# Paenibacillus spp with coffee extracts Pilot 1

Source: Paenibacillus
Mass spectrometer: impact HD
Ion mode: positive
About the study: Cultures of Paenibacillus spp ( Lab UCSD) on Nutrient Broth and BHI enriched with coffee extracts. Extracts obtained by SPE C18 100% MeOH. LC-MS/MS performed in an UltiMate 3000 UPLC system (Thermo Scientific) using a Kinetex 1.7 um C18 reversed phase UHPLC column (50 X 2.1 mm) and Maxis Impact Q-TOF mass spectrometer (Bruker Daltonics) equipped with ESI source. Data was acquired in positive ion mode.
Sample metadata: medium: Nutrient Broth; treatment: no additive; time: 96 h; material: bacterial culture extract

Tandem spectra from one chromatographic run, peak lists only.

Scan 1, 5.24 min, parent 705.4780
{"peaks": [[705.4779, 100], [703.8878, 1], [703.4429, 1], [703.3812, 1], [702.9484, 1], [702.4354, 3], [702.0878, 1], [701.9407, 3], [701.7602, 1], [683.4324, 2]]}

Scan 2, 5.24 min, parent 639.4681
{"peaks": [[637.4076, 23], [636.9062, 60], [636.4054, 100], [635.8956, 26], [599.8863, 13], [157.0945, 84], [133.0542, 12], [117.0572, 12], [115.0413, 36], [99.0429, 24]]}

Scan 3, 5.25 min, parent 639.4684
{"peaks": [[637.4048, 14], [636.9065, 28], [636.4038, 52], [635.8973, 27], [599.3860, 8], [157.0939, 100], [133.0557, 8], [117.0562, 19], [115.0407, 36], [99.0428, 30]]}

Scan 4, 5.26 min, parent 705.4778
{"peaks": [[705.4777, 100], [703.8858, 1], [703.3846, 1], [702.9462, 1], [702.4427, 4], [702.0896, 1], [701.9409, 4], [684.4376, 2], [683.4323, 4], [665.9315, 1]]}

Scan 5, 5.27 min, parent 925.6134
{"peaks": [[925.6139, 100], [923.6014, 1], [854.5948, 1], [853.5936, 3], [131.0389, 1]]}

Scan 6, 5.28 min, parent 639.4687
{"peaks": [[637.3987, 8], [636.9035, 20], [636.4000, 46], [635.8995, 50], [175.1077, 8], [158.0966, 13], [157.0940, 100], [117.0564, 13], [115.0413, 37], [99.0434, 41]]}

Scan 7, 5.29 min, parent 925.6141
{"peaks": [[925.6131, 100], [923.5942, 1], [854.5920, 1], [853.5925, 3], [131.0394, 1]]}

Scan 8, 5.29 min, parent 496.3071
{"peaks": [[496.3067, 100], [468.3007, 2], [467.8021, 3], [467.3021, 5], [460.7957, 1], [460.2927, 1], [453.2827, 1], [438.2762, 1], [429.2439, 1], [117.0186, 1]]}

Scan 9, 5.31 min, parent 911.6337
{"peaks": [[911.6334, 100], [909.5882, 1]]}

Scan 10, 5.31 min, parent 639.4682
{"peaks": [[637.3983, 12], [636.9051, 19], [636.4031, 58], [635.8993, 47], [606.3777, 14], [158.0973, 16], [157.0941, 100], [117.0567, 18], [115.0412, 40], [99.0439, 32]]}

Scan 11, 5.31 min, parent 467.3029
{"peaks": [[467.3026, 100], [466.2766, 1]]}

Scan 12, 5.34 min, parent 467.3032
{"peaks": [[467.3027, 100], [466.7791, 1], [466.2780, 1]]}

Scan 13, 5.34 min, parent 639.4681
{"peaks": [[637.3958, 23], [636.4033, 100], [635.9001, 71], [606.8822, 41], [606.3775, 40], [599.8922, 33], [599.3867, 27], [157.0930, 66], [115.0413, 24], [99.0437, 25]]}

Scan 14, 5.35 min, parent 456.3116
{"peaks": [[447.2868, 65], [429.2751, 26], [390.2455, 24], [389.2404, 71], [371.2310, 22], [331.1963, 52], [313.1855, 60], [222.9467, 23], [175.1063, 50], [117.0558, 100]]}

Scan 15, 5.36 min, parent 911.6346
{"peaks": [[911.6341, 100], [909.5842, 1]]}

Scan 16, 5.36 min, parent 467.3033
{"peaks": [[467.3024, 100], [466.2786, 1]]}

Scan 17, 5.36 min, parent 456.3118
{"peaks": [[447.2839, 54], [429.2724, 42], [390.2429, 36], [389.2431, 100], [371.2276, 42], [331.1970, 64], [313.1871, 33], [175.1077, 31], [117.0568, 100], [80.9906, 34]]}

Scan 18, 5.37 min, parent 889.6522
{"peaks": [[887.5349, 45], [807.5475, 15], [291.2000, 9], [233.1540, 28], [175.1070, 77], [157.0937, 13], [118.0598, 8], [117.0569, 100], [115.0415, 20], [99.0432, 13]]}

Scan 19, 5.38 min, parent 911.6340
{"peaks": [[911.6333, 100], [909.5970, 1]]}

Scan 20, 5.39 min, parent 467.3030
{"peaks": [[467.3027, 100], [466.7968, 1], [466.2895, 2]]}

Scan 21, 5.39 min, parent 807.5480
{"peaks": [[807.5482, 100], [805.5194, 1], [805.4700, 1], [805.0034, 1], [804.5052, 2], [803.9858, 1]]}

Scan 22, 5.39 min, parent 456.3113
{"peaks": [[447.2886, 72], [389.2399, 100], [371.2255, 49], [331.1962, 73], [313.1827, 75], [255.1369, 40], [224.9185, 20], [222.9477, 33], [175.1054, 47], [117.0563, 86]]}

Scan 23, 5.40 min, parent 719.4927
{"peaks": [[719.4936, 100], [717.4664, 1], [716.9634, 3], [716.4601, 5], [715.9379, 1], [677.4452, 1]]}

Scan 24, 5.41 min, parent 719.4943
{"peaks": [[719.4941, 100], [717.4683, 1], [716.9638, 2], [716.4609, 2], [677.4456, 1]]}

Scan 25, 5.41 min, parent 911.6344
{"peaks": [[911.6335, 100], [909.6177, 10]]}

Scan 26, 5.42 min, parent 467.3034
{"peaks": [[467.3025, 100], [465.2678, 1], [331.1980, 1], [222.9471, 1], [117.0563, 1]]}

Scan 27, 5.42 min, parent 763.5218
{"peaks": [[763.5208, 100], [761.9805, 1], [761.4798, 2], [761.4213, 1], [760.9849, 1], [760.4861, 2], [759.9665, 2], [742.4774, 1], [741.4751, 2]]}

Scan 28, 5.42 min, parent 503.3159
{"peaks": [[503.3145, 100], [468.8083, 3], [468.3076, 9], [467.8044, 24], [467.3030, 49]]}

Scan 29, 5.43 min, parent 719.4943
{"peaks": [[719.4941, 100], [677.4468, 1]]}

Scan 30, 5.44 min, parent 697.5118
{"peaks": [[695.9509, 15], [695.4494, 31], [694.9503, 49], [694.4479, 87], [693.9291, 19], [158.0971, 11], [157.0937, 100], [117.0571, 12], [115.0415, 30], [99.0432, 34]]}

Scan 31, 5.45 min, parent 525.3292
{"peaks": [[525.3283, 100], [497.3292, 1], [496.8258, 4], [496.3241, 7], [489.3187, 1], [482.3098, 1], [467.3019, 1], [429.2401, 1], [228.9584, 1], [117.0210, 2]]}

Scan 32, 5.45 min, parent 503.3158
{"peaks": [[503.3153, 100], [468.8053, 2], [468.3056, 7], [467.8046, 23], [467.3033, 43], [466.2894, 2], [186.9694, 2], [131.0377, 3], [117.0202, 3]]}

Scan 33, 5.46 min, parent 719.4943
{"peaks": [[719.4943, 100], [677.4470, 1]]}

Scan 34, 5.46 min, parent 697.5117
{"peaks": [[695.9423, 21], [695.4434, 30], [694.9500, 29], [694.4470, 39], [693.9273, 11], [158.0975, 10], [157.0941, 100], [117.0574, 10], [115.0411, 33], [99.0431, 31]]}

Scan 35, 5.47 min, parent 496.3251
{"peaks": [[496.3247, 100], [495.8026, 1], [495.3018, 1]]}

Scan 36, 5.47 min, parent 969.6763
{"peaks": [[969.6761, 100], [967.6271, 1]]}

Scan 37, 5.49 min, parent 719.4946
{"peaks": [[719.4944, 100], [677.4453, 1]]}

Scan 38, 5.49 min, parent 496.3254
{"peaks": [[496.3250, 100], [495.8005, 1], [495.2979, 2]]}

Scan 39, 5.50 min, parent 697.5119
{"peaks": [[695.9426, 31], [695.4417, 46], [694.9472, 32], [694.4441, 58], [693.9388, 26], [175.1076, 10], [157.0941, 100], [117.0575, 15], [115.0406, 38], [99.0436, 43]]}

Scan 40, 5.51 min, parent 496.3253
{"peaks": [[496.3251, 100], [495.3000, 1]]}

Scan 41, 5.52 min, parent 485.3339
{"peaks": [[447.2869, 78], [429.2744, 35], [389.2429, 83], [371.2322, 26], [331.1974, 56], [313.1872, 65], [255.1390, 26], [233.1551, 29], [175.1075, 49], [117.0573, 100]]}

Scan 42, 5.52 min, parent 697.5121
{"peaks": [[695.9423, 29], [695.4432, 46], [694.9459, 38], [694.4428, 100], [693.9407, 89], [657.9315, 29], [657.4321, 39], [157.0946, 47], [133.0543, 32], [99.0433, 30]]}

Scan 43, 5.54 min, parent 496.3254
{"peaks": [[496.3251, 100], [495.8142, 1], [495.3101, 1]]}

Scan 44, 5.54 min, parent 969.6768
{"peaks": [[969.6768, 100], [967.6516, 1]]}

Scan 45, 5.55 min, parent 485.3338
{"peaks": [[447.2871, 91], [429.2738, 27], [390.2444, 26], [389.2431, 94], [331.1949, 44], [313.1861, 31], [255.1385, 25], [233.1540, 19], [175.1062, 51], [117.0571, 100]]}

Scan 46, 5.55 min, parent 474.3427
{"peaks": [[419.2269, 10], [364.1641, 23], [363.1613, 100], [308.1019, 12], [307.0953, 92], [251.0302, 49], [175.1062, 8], [157.0952, 7], [117.0569, 15], [99.0430, 7]]}

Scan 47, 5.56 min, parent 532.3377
{"peaks": [[532.3369, 100], [497.3282, 12], [496.8268, 33], [496.3253, 76]]}

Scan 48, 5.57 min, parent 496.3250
{"peaks": [[496.3247, 100], [441.2090, 1]]}

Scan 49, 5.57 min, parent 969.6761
{"peaks": [[969.6753, 100], [967.6582, 5], [967.1014, 1]]}

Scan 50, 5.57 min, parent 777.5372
{"peaks": [[777.5371, 100], [775.0076, 1], [774.5061, 1]]}

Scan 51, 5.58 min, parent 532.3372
{"peaks": [[532.3368, 100], [497.8275, 2], [497.3286, 8], [496.8263, 25], [496.3244, 47], [363.1627, 2]]}

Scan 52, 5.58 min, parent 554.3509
{"peaks": [[554.3507, 100], [526.3490, 1], [525.8462, 3], [525.3480, 4], [519.3400, 1], [518.3408, 1], [496.3250, 1], [228.9641, 1], [117.0569, 1], [117.0219, 1]]}

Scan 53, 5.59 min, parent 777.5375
{"peaks": [[777.5372, 100], [775.0048, 1], [774.5064, 1]]}

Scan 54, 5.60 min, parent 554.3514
{"peaks": [[554.3506, 100], [552.3555, 1], [526.3519, 2], [525.8497, 4], [525.3466, 6], [496.8278, 1], [496.3261, 1], [371.1936, 1], [228.9642, 1], [117.0210, 1]]}

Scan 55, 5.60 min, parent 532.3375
{"peaks": [[532.3359, 100], [497.8297, 3], [497.3285, 9], [496.8262, 24], [496.3257, 38], [495.3166, 3], [419.2270, 3], [363.1623, 5], [307.0964, 2], [131.0384, 2]]}

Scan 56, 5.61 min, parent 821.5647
{"peaks": [[821.5638, 100], [819.5295, 1], [819.0316, 2], [818.5305, 3], [800.5222, 1], [799.5182, 2], [519.2584, 1]]}

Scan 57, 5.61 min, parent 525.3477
{"peaks": [[525.3464, 100], [524.8239, 1], [524.3213, 2], [523.9936, 1]]}

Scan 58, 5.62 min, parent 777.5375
{"peaks": [[777.5374, 100], [774.5046, 1]]}

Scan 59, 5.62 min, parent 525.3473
{"peaks": [[525.3471, 100], [524.8239, 1], [524.3242, 2]]}

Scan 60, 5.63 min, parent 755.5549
{"peaks": [[753.9958, 10], [753.4974, 30], [752.9938, 56], [752.4926, 68], [215.1418, 8], [158.0973, 12], [157.0937, 100], [117.0563, 11], [115.0410, 26], [99.0437, 30]]}

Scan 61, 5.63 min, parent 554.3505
{"peaks": [[554.3500, 100], [552.6600, 1], [552.3589, 2], [526.3464, 4], [525.8483, 13], [525.3468, 26], [517.8296, 2], [517.3281, 3], [228.9608, 2], [117.0189, 1]]}

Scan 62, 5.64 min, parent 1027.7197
{"peaks": [[1027.7184, 100], [1025.6667, 1]]}

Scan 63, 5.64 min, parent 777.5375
{"peaks": [[777.5372, 100], [774.5057, 1]]}

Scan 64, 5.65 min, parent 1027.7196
{"peaks": [[1027.7181, 100], [1025.6685, 1]]}

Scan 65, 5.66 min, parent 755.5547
{"peaks": [[753.9938, 13], [753.4944, 41], [752.9935, 75], [752.4918, 91], [175.1055, 9], [158.0965, 11], [157.0939, 100], [117.0573, 12], [115.0404, 27], [99.0439, 32]]}

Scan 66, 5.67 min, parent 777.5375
{"peaks": [[777.5369, 100]]}

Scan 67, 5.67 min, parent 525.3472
{"peaks": [[525.3470, 100], [524.8248, 1], [524.3254, 1]]}

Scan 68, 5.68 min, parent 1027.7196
{"peaks": [[1027.7186, 100], [1025.6842, 1]]}

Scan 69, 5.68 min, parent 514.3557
{"peaks": [[505.3312, 50], [487.3195, 32], [447.2894, 80], [389.2417, 81], [371.2298, 42], [331.1966, 42], [313.1840, 36], [233.1539, 39], [175.1070, 58], [117.0568, 100]]}

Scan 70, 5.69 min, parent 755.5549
{"peaks": [[753.9962, 13], [753.4946, 40], [752.9919, 65], [752.4918, 100], [751.9694, 23], [722.4615, 9], [157.0941, 48], [117.0559, 10], [115.0413, 10], [99.0437, 20]]}

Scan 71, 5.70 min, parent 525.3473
{"peaks": [[525.3469, 100], [524.8364, 1], [524.3319, 1]]}

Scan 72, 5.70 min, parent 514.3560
{"peaks": [[505.3308, 34], [473.8036, 30], [473.3037, 45], [447.2865, 72], [389.2414, 100], [371.2299, 30], [331.1958, 42], [313.1825, 46], [175.1070, 36], [117.0569, 76]]}

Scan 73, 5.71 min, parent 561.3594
{"peaks": [[561.3584, 100], [526.8514, 3], [526.3518, 13], [525.8486, 42], [525.3469, 82]]}

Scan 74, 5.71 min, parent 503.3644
{"peaks": [[501.3337, 55], [473.3031, 42], [430.3630, 27], [186.9703, 68], [175.1070, 35], [117.0573, 100], [115.0411, 35], [104.9561, 22], [99.0430, 26], [87.0053, 34]]}

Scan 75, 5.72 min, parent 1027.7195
{"peaks": [[1027.7183, 100], [1025.6984, 4]]}

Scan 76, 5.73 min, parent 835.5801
{"peaks": [[835.5796, 100]]}

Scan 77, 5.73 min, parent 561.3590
{"peaks": [[561.3586, 100], [526.3494, 12], [525.8494, 32], [525.3473, 58], [524.3406, 3]]}

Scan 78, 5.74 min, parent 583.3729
{"peaks": [[583.3724, 100], [581.3721, 1], [558.0167, 1], [555.3723, 1], [554.8723, 3], [554.3683, 5], [525.8467, 1], [525.3434, 2], [519.2569, 2], [117.0202, 1]]}

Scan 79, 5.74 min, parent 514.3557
{"peaks": [[505.3260, 38], [473.8037, 74], [473.3025, 100], [447.2874, 67], [429.2711, 47], [389.2408, 84], [331.1976, 35], [313.1821, 49], [186.9683, 38], [175.1053, 51]]}

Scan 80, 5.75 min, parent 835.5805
{"peaks": [[835.5804, 100]]}

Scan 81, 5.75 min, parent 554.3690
{"peaks": [[554.3688, 100], [552.6756, 1], [525.8497, 1], [525.3472, 2]]}

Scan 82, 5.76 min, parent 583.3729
{"peaks": [[583.3724, 100], [581.3688, 1], [555.8756, 1], [555.3724, 2], [554.8691, 6], [554.3683, 11], [546.3517, 1], [525.3514, 1], [519.2563, 2], [117.0199, 1]]}

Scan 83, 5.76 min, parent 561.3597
{"peaks": [[561.3590, 100], [559.3609, 6], [558.6884, 2], [558.3531, 4], [526.8511, 3], [526.3505, 7], [525.8490, 23], [525.3467, 40], [524.8436, 2], [524.3397, 5]]}

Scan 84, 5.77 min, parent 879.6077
{"peaks": [[879.6067, 100], [858.5726, 1], [857.5624, 2]]}

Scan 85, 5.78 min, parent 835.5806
{"peaks": [[835.5804, 100]]}

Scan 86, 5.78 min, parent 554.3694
{"peaks": [[554.3688, 100], [553.8448, 1], [553.3444, 2]]}

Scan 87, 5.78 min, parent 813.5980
{"peaks": [[810.5223, 5], [782.0124, 6], [781.5145, 5], [215.1431, 9], [175.1061, 7], [158.0960, 14], [157.0941, 100], [117.0560, 10], [115.0412, 24], [99.0430, 33]]}

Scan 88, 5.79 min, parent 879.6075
{"peaks": [[879.6071, 100], [876.5697, 1], [858.5662, 2], [857.5641, 4]]}

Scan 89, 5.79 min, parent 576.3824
{"peaks": [[576.3823, 100], [573.3526, 3], [573.0259, 1], [572.8542, 2], [565.8613, 3], [565.3599, 7], [554.3672, 1], [546.8586, 1], [546.3495, 2], [542.3181, 1]]}

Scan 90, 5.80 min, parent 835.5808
{"peaks": [[835.9694, 1], [835.5808, 100]]}

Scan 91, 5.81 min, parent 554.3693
{"peaks": [[554.3690, 100], [553.8454, 1], [553.3450, 2]]}

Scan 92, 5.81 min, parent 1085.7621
{"peaks": [[1085.7621, 100], [1083.7124, 1]]}

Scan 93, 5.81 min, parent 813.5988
{"peaks": [[810.5533, 6], [215.1427, 8], [175.1060, 6], [158.0965, 11], [157.0939, 100], [117.0569, 15], [115.0408, 23], [101.0598, 5], [99.0430, 30], [97.0274, 4]]}

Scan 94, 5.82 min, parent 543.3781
{"peaks": [[505.3293, 31], [447.2879, 40], [429.2758, 23], [389.2408, 52], [371.2300, 19], [331.1964, 27], [313.1841, 29], [233.1539, 24], [175.1064, 50], [117.0570, 100]]}

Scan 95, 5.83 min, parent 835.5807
{"peaks": [[835.5805, 100]]}

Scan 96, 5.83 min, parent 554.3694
{"peaks": [[554.3691, 100], [553.8527, 1], [553.3494, 1]]}

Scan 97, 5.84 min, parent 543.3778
{"peaks": [[505.3293, 52], [503.3236, 31], [502.3249, 43], [447.2872, 59], [389.2430, 57], [313.1863, 34], [233.1563, 31], [228.9610, 29], [175.1075, 64], [117.0569, 100]]}

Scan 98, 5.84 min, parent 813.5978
{"peaks": [[812.0369, 8], [811.5341, 17], [811.0332, 22], [810.5369, 33], [773.4976, 9], [215.1411, 10], [157.0939, 100], [117.0566, 14], [115.0412, 29], [99.0433, 28]]}

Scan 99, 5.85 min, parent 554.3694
{"peaks": [[554.3692, 100], [553.8630, 1], [553.3591, 2]]}

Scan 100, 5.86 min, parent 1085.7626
{"peaks": [[1085.7610, 100], [1083.7416, 2]]}

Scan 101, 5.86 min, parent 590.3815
{"peaks": [[590.3806, 100], [555.3712, 14], [554.8708, 47], [554.3689, 91]]}

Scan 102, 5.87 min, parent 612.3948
{"peaks": [[612.3942, 100], [610.3970, 1], [584.3964, 1], [583.8938, 2], [583.3903, 4], [568.8687, 1], [568.3644, 1], [554.3701, 2], [228.9644, 1], [117.0210, 1]]}

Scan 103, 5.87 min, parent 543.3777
{"peaks": [[505.3296, 30], [503.3218, 35], [502.8263, 69], [502.3251, 100], [447.2894, 64], [389.2418, 63], [331.1964, 35], [313.1860, 38], [175.1063, 41], [117.0562, 81]]}

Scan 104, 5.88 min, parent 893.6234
{"peaks": [[893.6227, 100]]}

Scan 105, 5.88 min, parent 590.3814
{"peaks": [[590.3812, 100], [588.3827, 5], [555.8743, 3], [555.3714, 12], [554.8699, 36], [554.3693, 62], [553.3586, 4]]}

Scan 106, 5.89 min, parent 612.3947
{"peaks": [[612.3943, 100], [610.3964, 1], [584.3953, 1], [583.8929, 5], [583.3915, 8], [575.3742, 1], [554.8683, 1], [554.3718, 1], [228.9629, 1], [117.0211, 1]]}

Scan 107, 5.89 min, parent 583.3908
{"peaks": [[583.3903, 100], [555.3749, 1], [554.8713, 2], [554.3691, 4], [553.8651, 1], [553.3599, 1], [117.0572, 1]]}

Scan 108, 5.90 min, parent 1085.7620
{"peaks": [[1085.7615, 100], [1083.7439, 14], [937.6478, 1]]}

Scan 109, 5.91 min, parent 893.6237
{"peaks": [[893.6230, 100]]}

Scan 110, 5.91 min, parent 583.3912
{"peaks": [[583.3906, 100], [554.3668, 1]]}

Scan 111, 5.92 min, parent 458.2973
{"peaks": [[458.2967, 100], [437.7755, 1], [437.2739, 2]]}

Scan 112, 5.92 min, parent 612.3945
{"peaks": [[612.3944, 100], [610.3965, 3], [584.3955, 7], [583.8915, 24], [583.3910, 47], [575.8761, 3], [575.3747, 4], [571.3442, 2], [228.9639, 2]]}

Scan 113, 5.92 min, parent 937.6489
{"peaks": [[937.6494, 100], [916.6052, 1], [915.6093, 1]]}

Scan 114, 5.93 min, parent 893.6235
{"peaks": [[893.6228, 100]]}

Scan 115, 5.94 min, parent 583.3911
{"peaks": [[583.3907, 100], [582.8689, 1], [582.3662, 2]]}

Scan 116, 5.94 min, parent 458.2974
{"peaks": [[458.2969, 100], [437.7726, 1], [437.2734, 2]]}

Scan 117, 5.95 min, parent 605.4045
{"peaks": [[605.4039, 100], [602.3752, 2], [601.8705, 2], [595.3824, 1], [594.8848, 6], [594.3826, 9], [583.3885, 2], [575.8787, 2], [575.3771, 4], [458.2981, 1]]}

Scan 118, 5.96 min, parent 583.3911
{"peaks": [[583.3907, 100], [582.8751, 1], [582.3714, 1]]}
